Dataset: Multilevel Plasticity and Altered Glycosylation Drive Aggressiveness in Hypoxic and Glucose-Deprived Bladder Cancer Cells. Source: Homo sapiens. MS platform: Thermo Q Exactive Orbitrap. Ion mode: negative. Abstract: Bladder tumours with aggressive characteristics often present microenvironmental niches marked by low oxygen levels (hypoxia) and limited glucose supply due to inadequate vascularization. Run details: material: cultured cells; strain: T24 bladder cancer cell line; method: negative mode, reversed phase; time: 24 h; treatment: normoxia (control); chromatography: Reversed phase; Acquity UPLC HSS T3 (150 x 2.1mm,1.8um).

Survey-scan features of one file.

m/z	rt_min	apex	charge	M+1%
223.865	11.65	1.4e5	-	-
348.871	11.65	1.3e5	-	-
197.033	11.65	1.3e5	-	-
183.042	11.65	1.2e5	-	-
219.984	11.65	1.2e5	-	-
249.971	11.65	1.1e5	-	-
276.995	11.65	1.1e5	-	-
116.025	11.65	1.0e5	-	-
208.984	11.65	1.0e5	-	-
188.021	11.65	1.0e5	-	-
107.919	11.65	1.0e5	-	-
119.001	11.65	9.1e4	-	-
151.051	11.65	8.6e4	-	-
252.975	11.65	8.5e4	-	-
197.008	11.65	8.2e4	-	-
156.991	11.65	8.1e4	-	-
121.015	11.65	8.0e4	-	-
180.016	11.65	7.9e4	-	-
155.924	11.65	7.4e4	-	-
230.987	11.65	7.3e4	-	-
102.923	11.65	7.2e4	-	-
281.981	11.65	7.1e4	-	-
185.010	11.65	6.9e4	-	-
163.003	11.65	6.8e4	-	-
194.022	11.65	6.7e4	-	-
173.010	11.65	6.6e4	-	-
119.024	11.65	6.6e4	-	-
164.980	11.65	6.5e4	-	-
302.972	11.65	6.2e4	-	-
203.021	11.65	5.9e4	-	-
137.983	11.65	5.8e4	-	-
148.025	11.65	5.7e4	-	-
157.026	11.65	5.6e4	-	-
102.009	11.65	4.8e4	-	-
199.026	11.65	4.4e4	-	-
95.001	11.65	4.2e4	-	-
251.096	11.67	4.1e5	-	-
174.982	11.67	3.0e5	-	-
209.085	11.67	2.3e5	-	-
123.973	11.67	2.2e5	-	-
268.051	11.67	2.0e5	-	-
258.982	11.67	1.8e5	-	-
158.918	11.67	1.7e5	-	-
426.969	11.67	1.6e5	-	-
186.982	11.67	1.5e5	-	-
136.001	11.67	1.5e5	-	-
274.977	11.67	1.4e5	-	-
223.101	11.67	1.4e5	-	-
336.974	11.67	1.3e5	-	-
202.977	11.67	1.2e5	-	-
183.031	11.67	1.2e5	-	-
291.928	11.67	1.2e5	-	-
110.933	11.67	1.1e5	-	-
131.023	11.67	1.1e5	-	-
194.010	11.67	1.0e5	-	-
189.005	11.67	9.9e4	-	-
158.987	11.67	9.8e4	-	-
160.996	11.67	9.8e4	-	-
215.983	11.67	7.2e4	-	-
255.837	11.67	7.2e4	-	-
233.033	11.67	7.1e4	-	-
212.979	11.67	6.9e4	-	-
209.033	11.67	6.7e4	-	-
101.922	11.67	6.6e4	-	-
179.036	11.67	6.5e4	-	-
315.983	11.67	6.4e4	-	-
171.031	11.67	6.3e4	-	-
168.020	11.67	6.0e4	-	-
192.031	11.67	6.0e4	-	-
222.006	11.67	5.1e4	-	-
204.067	11.67	5.0e4	-	-
373.097	11.67	4.7e4	-	-
105.919	11.69	5.3e5	-	-
126.904	11.69	3.5e5	-	-
236.097	11.69	2.5e5	-	-
141.929	11.69	1.1e5	-	-
323.154	11.69	7.9e4	-	-
147.997	11.69	7.1e4	-	-
195.033	11.69	5.5e4	-	-
237.081	11.69	5.3e4	-	-
179.883	11.69	4.9e4	-	-
468.974	11.69	4.7e4	-	-
351.186	11.71	5.0e5	1	17
347.991	11.71	1.5e5	-	-
146.028	11.71	1.2e5	-	-
820.561	11.71	1.2e5	-	-
101.947	11.71	7.4e4	-	-
280.983	11.71	6.7e4	-	-
252.079	11.71	5.0e4	-	-
110.996	11.71	4.8e4	-	-
574.959	11.71	4.5e4	-	-
160.026	11.73	2.0e5	-	-
251.133	11.73	6.3e4	-	-
249.078	11.73	5.2e4	-	-
235.996	11.76	1.2e5	-	-
293.141	11.76	7.9e4	-	-
249.154	11.76	7.2e4	-	-
146.023	11.76	6.3e4	-	-
737.540	11.76	4.9e4	-	-
348.944	11.76	4.2e4	-	-
221.013	11.76	4.2e4	-	-
295.265	11.78	3.8e5	1	20
220.963	11.78	2.0e5	-	-
333.281	11.78	1.9e5	-	-
200.955	11.78	1.4e5	-	-
218.965	11.80	5.5e5	-	-
128.996	11.80	9.2e4	-	-
257.940	11.80	6.6e4	-	-
888.521	11.80	6.5e4	1	82
202.952	11.80	5.7e4	-	-
307.156	11.82	3.4e5	1	21
100.933	11.82	2.8e5	-	-
555.275	11.82	2.2e5	-	-
766.518	11.82	1.2e5	-	-
191.021	11.82	7.3e4	-	-
180.981	11.82	7.2e4	-	-
154.965	11.82	6.9e4	-	-
134.936	11.82	6.3e4	-	-
134.899	11.84	8.6e4	-	-
136.898	11.84	7.0e4	-	-
481.259	11.84	6.5e4	-	-
134.890	11.84	6.4e4	-	-
519.264	11.84	4.6e4	-	-
134.889	11.86	1.1e5	-	-
285.993	11.86	7.0e4	-	-
164.961	11.86	6.9e4	-	-
134.852	11.86	6.0e4	-	-
165.935	11.86	4.8e4	-	-
297.154	11.89	5.0e5	-	-
113.925	11.89	1.8e5	-	-
531.275	11.89	8.8e4	-	-
295.186	11.89	7.6e4	-	-
168.981	11.89	7.4e4	-	-
335.191	11.89	4.8e4	-	-
216.854	11.89	4.4e4	-	-
138.859	11.91	5.3e4	-	-
182.996	11.91	4.0e4	-	-
421.228	11.93	2.2e5	1	25
128.996	11.93	1.4e5	-	-
556.278	11.93	5.7e4	-	-
313.098	11.93	4.6e4	-	-
1048.696	11.95	3.9e5	1	68
359.297	11.95	1.7e5	-	-
533.291	11.95	1.1e5	-	-
163.911	11.95	4.1e4	-	-
112.987	11.97	9.9e4	-	-
406.228	11.97	5.0e4	-	-
140.980	12.00	2.5e5	-	-
339.328	12.00	1.4e5	-	-
128.996	12.00	1.3e5	-	-
150.030	12.00	4.6e4	-	-
294.983	12.00	4.0e4	-	-
269.213	12.02	1.6e5	-	-
507.275	12.02	7.3e4	-	-
313.079	12.02	6.8e4	-	-
158.991	12.02	6.7e4	-	-
229.998	12.02	6.5e4	-	-
397.228	12.04	5.2e5	1	17
459.329	12.04	1.9e5	1	33
321.281	12.04	1.0e5	-	-
557.291	12.04	6.2e4	-	-
522.324	12.04	6.2e4	-	-
200.033	12.04	5.5e4	-	-
114.935	12.04	4.9e4	-	-
365.344	12.08	4.5e5	1	31
133.051	12.08	6.4e4	-	-
362.239	12.08	4.1e4	-	-
367.359	12.11	1.9e5	1	22
218.906	12.11	4.1e4	-	-
441.254	12.13	2.6e5	-	-
197.004	12.13	1.8e5	-	-
112.954	12.13	1.4e5	-	-
653.304	12.13	1.3e5	1	48
248.016	12.13	7.0e4	-	-
525.324	12.13	4.2e4	-	-
349.207	12.15	2.7e5	1	20
146.005	12.15	6.8e4	-	-
508.208	12.15	6.4e4	-	-
529.307	12.15	6.1e4	-	-
225.036	12.17	2.4e5	-	-
307.196	12.17	7.1e4	-	-
221.801	12.17	4.7e4	-	-
393.375	12.19	2.4e5	1	27
295.229	12.19	1.0e5	-	-
748.571	12.19	4.1e4	-	-
273.021	12.22	6.7e4	-	-
366.986	12.22	5.4e4	-	-
388.254	12.24	9.5e4	-	-
303.201	12.24	6.3e4	-	-
307.995	12.26	7.4e4	-	-
223.799	12.28	6.3e4	-	-
152.035	12.33	4.9e4	-	-
182.997	12.33	4.1e4	-	-
136.026	12.35	5.1e5	-	-
156.005	12.35	2.2e5	-	-
351.253	12.35	1.9e5	-	-
420.336	12.35	1.5e5	-	-
127.926	12.35	1.3e5	-	-
155.001	12.35	1.1e5	-	-
341.224	12.35	7.3e4	-	-
